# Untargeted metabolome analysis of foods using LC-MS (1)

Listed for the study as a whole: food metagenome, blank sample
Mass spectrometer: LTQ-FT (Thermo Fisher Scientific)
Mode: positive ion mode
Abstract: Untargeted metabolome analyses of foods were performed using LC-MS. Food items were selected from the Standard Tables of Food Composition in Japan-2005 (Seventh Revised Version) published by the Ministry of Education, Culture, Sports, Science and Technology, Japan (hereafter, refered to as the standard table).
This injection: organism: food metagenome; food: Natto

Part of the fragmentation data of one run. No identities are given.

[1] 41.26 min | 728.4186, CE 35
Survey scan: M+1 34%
strong (>30%): 544.349 597.368
medium (5-30%): 413.186 431.281 498.326 545.480 598.434 710.351
weak (<5%): 314.280 480.287 499.239 579.308 711.395

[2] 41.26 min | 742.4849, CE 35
strong (>30%): 464.314 568.417
medium (5-30%): 245.189 344.135 351.320 436.392 455.349 459.328 469.390 532.401 540.469 629.392 683.426
weak (<5%): 217.172 316.208 467.325 627.374 724.307

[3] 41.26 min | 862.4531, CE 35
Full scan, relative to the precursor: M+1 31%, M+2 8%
strong (>30%): 550.391 662.333 731.398 844.379 845.496
medium (5-30%): 435.346 531.163 549.343 587.108 609.502 626.342 644.346 645.472 695.384 713.432 714.408 826.463 827.453

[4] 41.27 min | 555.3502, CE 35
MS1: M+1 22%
strong (>30%): 328.221 537.409
medium (5-30%): 197.096 407.289 424.421 520.313 538.351
weak (<5%): 379.064 423.793 536.292 546.123

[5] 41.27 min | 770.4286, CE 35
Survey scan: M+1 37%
strong (>30%): 526.282 527.340
medium (5-30%): 368.219 386.266 413.207 414.134 481.269 482.293 498.364 499.425 508.269 509.292 525.542 658.059 678.541 702.276 753.372 754.491

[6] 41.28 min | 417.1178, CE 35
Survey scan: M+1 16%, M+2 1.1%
strong (>30%): 255.074

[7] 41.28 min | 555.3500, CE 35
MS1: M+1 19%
strong (>30%): 328.214 537.373
medium (5-30%): 197.048 407.315 424.270 538.249
weak (<5%): 169.117 379.159 520.228

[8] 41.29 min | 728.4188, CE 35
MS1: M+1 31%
strong (>30%): 544.324 597.370
medium (5-30%): 413.235 498.304 545.352 598.341 710.338
weak (<5%): 314.241 431.297 480.240 499.334 579.324 711.437

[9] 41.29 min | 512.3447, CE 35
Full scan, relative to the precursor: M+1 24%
strong (>30%): 187.042 300.156
medium (5-30%): 212.972 281.232 286.230 326.036 423.233 494.326
weak (<5%): 396.944 502.937

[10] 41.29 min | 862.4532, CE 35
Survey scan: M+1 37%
strong (>30%): 550.347 662.479 844.326 845.488
medium (5-30%): 435.255 531.403 533.205 609.264 626.419 627.186 644.206 645.425 678.445 696.421 713.354 731.526 826.742 827.553

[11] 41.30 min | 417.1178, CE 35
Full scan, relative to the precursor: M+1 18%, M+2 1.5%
strong (>30%): 255.082

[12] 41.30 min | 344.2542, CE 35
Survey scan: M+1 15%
strong (>30%): 213.026
medium (5-30%): 185.114
weak (<5%): 227.007 326.131

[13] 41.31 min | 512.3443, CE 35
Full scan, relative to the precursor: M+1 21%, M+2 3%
strong (>30%): 187.045 300.218
medium (5-30%): 213.080 281.112 286.169 326.200 494.310
weak (<5%): 211.122 423.246

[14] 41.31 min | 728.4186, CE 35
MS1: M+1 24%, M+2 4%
strong (>30%): 544.366 597.347
medium (5-30%): 498.271 545.353 598.408 710.351
weak (<5%): 314.206 413.278 431.389 480.224 579.329 711.381

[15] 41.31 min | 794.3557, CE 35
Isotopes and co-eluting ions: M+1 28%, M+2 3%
strong (>30%): 546.298 564.260 645.423 663.250
medium (5-30%): 399.266 417.227 500.145 510.195 516.194 518.023 528.258 599.305 617.454 618.252 627.305 635.360 647.377 776.456

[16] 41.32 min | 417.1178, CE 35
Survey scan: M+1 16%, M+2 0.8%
strong (>30%): 255.072

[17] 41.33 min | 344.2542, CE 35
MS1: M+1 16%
strong (>30%): 213.020
medium (5-30%): 185.123
weak (<5%): 209.183 227.046 326.182

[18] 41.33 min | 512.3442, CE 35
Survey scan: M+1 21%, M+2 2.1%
strong (>30%): 187.042 300.124
medium (5-30%): 213.114 286.205 326.168 423.271 494.333
weak (<5%): 211.010 281.226 503.393

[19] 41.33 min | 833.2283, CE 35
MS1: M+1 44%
strong (>30%): 590.529 815.253 816.376
medium (5-30%): 496.668 547.674 650.536 668.352 685.078 686.853 701.323 735.193 742.592 760.122 767.497 777.207 798.376 812.087 823.004

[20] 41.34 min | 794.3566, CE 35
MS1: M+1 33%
strong (>30%): 546.127 564.259 645.368 663.367
medium (5-30%): 392.267 417.195 482.259 500.288 510.175 516.188 528.212 617.332 618.406 627.344 635.427 647.436 775.722 776.477

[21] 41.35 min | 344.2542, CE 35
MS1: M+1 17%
strong (>30%): 212.997
medium (5-30%): 185.026
weak (<5%): 209.143 226.999

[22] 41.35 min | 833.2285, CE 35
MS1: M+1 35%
strong (>30%): 547.608 590.461 815.391 816.506
medium (5-30%): 433.289 477.230 589.320 592.835 605.556 663.464 685.339 702.395 703.607 744.193 761.853 768.278 811.512 817.534

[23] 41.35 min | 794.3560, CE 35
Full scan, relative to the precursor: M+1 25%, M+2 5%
strong (>30%): 546.272 564.342 645.316 663.314
medium (5-30%): 392.212 399.145 417.215 482.335 500.273 510.208 516.240 518.172 528.143 617.172 618.244 627.293 635.388 776.432

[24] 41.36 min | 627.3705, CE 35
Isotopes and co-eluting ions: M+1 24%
strong (>30%): 415.359
medium (5-30%): 407.213 478.218 494.283 496.285 511.490 512.289 609.363
weak (<5%): 284.228 328.230 379.155 439.354 457.353 476.258 481.387 510.246 591.423 608.685

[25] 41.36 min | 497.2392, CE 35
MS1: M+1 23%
strong (>30%): 263.214
medium (5-30%): 479.324 488.103
weak (<5%): 333.323 350.389 381.352 409.997 447.490 480.383

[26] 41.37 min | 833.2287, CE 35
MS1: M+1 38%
strong (>30%): 547.494 589.268 590.401 815.533 816.454
medium (5-30%): 433.274 571.407 572.565 607.485 663.391 683.449 684.356 685.445 687.521 702.439 703.435 766.930 817.488

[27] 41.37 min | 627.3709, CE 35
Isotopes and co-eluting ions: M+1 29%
strong (>30%): 415.262
medium (5-30%): 407.147 478.192 496.334 511.475 512.412 609.449
weak (<5%): 284.224 379.147 425.295 439.292 457.377 476.351 481.320 494.351 495.519 510.271 591.241

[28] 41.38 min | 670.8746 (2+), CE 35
strong (>30%): 541.337 800.421
medium (5-30%): 454.283 468.311 555.313 605.311 652.395 653.339 658.724 853.672 913.531 952.600 1080.626
weak (<5%): 426.245 523.354 537.352 539.430 661.409

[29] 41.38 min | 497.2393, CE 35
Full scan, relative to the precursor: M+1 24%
strong (>30%): 263.135
medium (5-30%): 382.231 479.206
weak (<5%): 332.081 384.275

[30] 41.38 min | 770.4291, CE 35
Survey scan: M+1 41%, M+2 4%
strong (>30%): 526.271 527.318
medium (5-30%): 244.964 300.166 358.309 367.129 413.290 414.321 480.369 481.285 498.381 508.562 529.410 544.306 623.131 752.539 754.519 762.518

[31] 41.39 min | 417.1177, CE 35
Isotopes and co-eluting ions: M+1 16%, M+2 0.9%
strong (>30%): 255.080 256.167

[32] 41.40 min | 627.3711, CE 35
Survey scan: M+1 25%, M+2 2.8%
strong (>30%): 415.236
medium (5-30%): 407.262 478.250 494.175 496.427 512.282 609.224
weak (<5%): 284.132 328.223 379.162 397.264 462.290 495.800 510.456 511.286 591.216

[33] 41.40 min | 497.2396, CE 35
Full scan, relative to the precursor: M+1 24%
strong (>30%): 263.195
weak (<5%): 489.077

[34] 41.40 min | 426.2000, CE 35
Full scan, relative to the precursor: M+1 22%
strong (>30%): 233.113 261.076 263.156
medium (5-30%): 166.083 408.245 409.300
weak (<5%): 136.046 381.216

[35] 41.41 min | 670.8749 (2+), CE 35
strong (>30%): 541.402 800.542
medium (5-30%): 555.306 605.368 653.366 913.439 952.436 1080.489
weak (<5%): 389.207 454.278 468.273 523.328 524.331 539.047 651.759 652.448 853.382 1041.431

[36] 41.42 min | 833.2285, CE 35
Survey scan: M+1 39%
strong (>30%): 571.462 589.453 663.514 685.267 686.344 701.690 702.555 718.600 722.439 815.081 815.991
medium (5-30%): 550.206 551.315 660.988 716.452 719.758 740.874 753.158

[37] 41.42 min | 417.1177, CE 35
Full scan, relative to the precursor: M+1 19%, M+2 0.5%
strong (>30%): 255.093 256.071

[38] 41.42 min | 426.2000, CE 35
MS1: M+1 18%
strong (>30%): 233.120 261.071 263.132
medium (5-30%): 166.026 408.184 409.304
weak (<5%): 136.016

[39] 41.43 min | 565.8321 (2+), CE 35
strong (>30%): 500.314 544.324 587.427
medium (5-30%): 443.835 450.768 486.385 491.287 500.967 542.975 556.951 886.668 900.638 999.489
weak (<5%): 413.214 545.380 547.262 548.016 588.524

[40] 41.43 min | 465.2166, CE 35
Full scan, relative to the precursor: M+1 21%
strong (>30%): 282.274 297.231 300.140 394.290 447.180
medium (5-30%): 141.007 166.095 168.999 229.042 253.179 334.146 371.299 404.313 419.265
weak (<5%): 251.060 272.225 280.246 318.243

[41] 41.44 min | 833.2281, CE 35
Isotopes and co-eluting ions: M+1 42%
strong (>30%): 589.325 815.283
medium (5-30%): 458.152 476.308 544.483 571.181 607.528 676.388 677.198 685.292 702.664 714.295 718.406 719.725 741.637 783.594 789.919 794.024

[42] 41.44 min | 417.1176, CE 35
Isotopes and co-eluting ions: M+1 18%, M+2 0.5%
strong (>30%): 255.076 256.155

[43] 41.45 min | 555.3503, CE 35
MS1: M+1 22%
strong (>30%): 328.276 537.390 538.360
medium (5-30%): 197.011 329.278 407.203 424.246 539.228
weak (<5%): 379.111 408.157 520.298

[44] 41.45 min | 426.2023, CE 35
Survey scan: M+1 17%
strong (>30%): 233.155 261.042 263.180
medium (5-30%): 166.142 408.186 409.279
weak (<5%): 135.991

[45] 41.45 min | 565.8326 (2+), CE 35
strong (>30%): 500.351 544.341 587.427
medium (5-30%): 443.856 450.820 486.390 491.532 542.894 547.366 548.094 556.994 886.527 900.558 999.609
weak (<5%): 408.402 545.478 588.551 901.586

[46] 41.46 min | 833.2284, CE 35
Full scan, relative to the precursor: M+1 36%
strong (>30%): 470.993 540.364 561.446 571.483 592.405 599.901 638.351 667.172 674.699 702.618 717.499 720.751 732.392 768.563 771.515 814.605 815.503
medium (5-30%): 522.296

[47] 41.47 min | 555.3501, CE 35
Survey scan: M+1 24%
strong (>30%): 328.220 537.385 538.354
medium (5-30%): 196.999 329.251 407.133 520.201 539.293
weak (<5%): 379.124 408.225 424.249

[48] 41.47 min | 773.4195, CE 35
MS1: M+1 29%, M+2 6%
strong (>30%): 495.277
medium (5-30%): 367.213 450.339 477.346 478.330 527.339 528.185 755.561
weak (<5%): 325.125 339.376 379.064 449.728 502.234 520.369 526.309 592.532 626.347 683.242

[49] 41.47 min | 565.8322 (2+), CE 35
strong (>30%): 500.319 544.295 587.438
medium (5-30%): 443.812 450.837 486.386 491.311 500.956 547.398 556.938 588.484 900.570 901.681 999.586
weak (<5%): 413.123 487.022 545.399 886.674

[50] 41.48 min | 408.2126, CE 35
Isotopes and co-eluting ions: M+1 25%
strong (>30%): 243.191
medium (5-30%): 215.176 390.236 398.934
weak (<5%): 257.314 277.011 295.194 358.401 389.275

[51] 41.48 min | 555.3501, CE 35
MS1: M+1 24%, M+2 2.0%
strong (>30%): 328.236 537.391 538.351
medium (5-30%): 197.083 329.227 407.200 424.272 520.215
weak (<5%): 169.137 379.092 408.209 539.241

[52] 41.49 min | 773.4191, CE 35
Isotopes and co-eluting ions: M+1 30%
strong (>30%): 495.334
medium (5-30%): 325.261 367.112 450.228 477.511 478.370 520.320 755.440
weak (<5%): 339.188 379.055 467.374 480.311 502.412 527.275 528.323 575.600 707.825 756.145

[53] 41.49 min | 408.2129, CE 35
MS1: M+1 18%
strong (>30%): 243.091
medium (5-30%): 215.018 390.148
weak (<5%): 277.136

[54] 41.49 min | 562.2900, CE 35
strong (>30%): 187.056 334.189 455.103 544.198
medium (5-30%): 376.204 427.185 473.324 526.437
weak (<5%): 245.063 446.284 447.262 449.138 456.316 552.691

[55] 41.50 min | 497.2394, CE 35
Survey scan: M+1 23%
strong (>30%): 263.124 264.219
weak (<5%): 332.041 383.160

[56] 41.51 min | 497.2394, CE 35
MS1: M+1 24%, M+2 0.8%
strong (>30%): 263.160 264.135
medium (5-30%): 383.272
weak (<5%): 296.100 333.128 367.328 480.516

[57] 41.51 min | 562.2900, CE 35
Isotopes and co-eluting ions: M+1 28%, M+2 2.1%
strong (>30%): 187.101 334.175 455.242 544.380
medium (5-30%): 245.081 376.255 427.290 473.236 526.207 543.628
weak (<5%): 388.281 391.419 431.234 445.352 446.342 447.298

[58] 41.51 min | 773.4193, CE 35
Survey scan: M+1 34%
strong (>30%): 495.375
medium (5-30%): 339.174 367.148 450.372 467.317 477.331 478.287 528.289 755.467
weak (<5%): 226.134 325.328 382.133 480.195 519.973 527.468 569.493 741.256 754.518

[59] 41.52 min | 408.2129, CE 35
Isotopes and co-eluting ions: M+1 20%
strong (>30%): 243.102
medium (5-30%): 215.092 390.217
weak (<5%): 166.133 277.210 389.388

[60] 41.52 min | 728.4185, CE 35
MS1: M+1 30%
strong (>30%): 544.409 545.384 546.423 598.373 599.356
medium (5-30%): 413.248 414.223 499.289 500.290 597.492 711.429 712.412
weak (<5%): 415.281 480.150 481.260 498.273 580.318 581.380
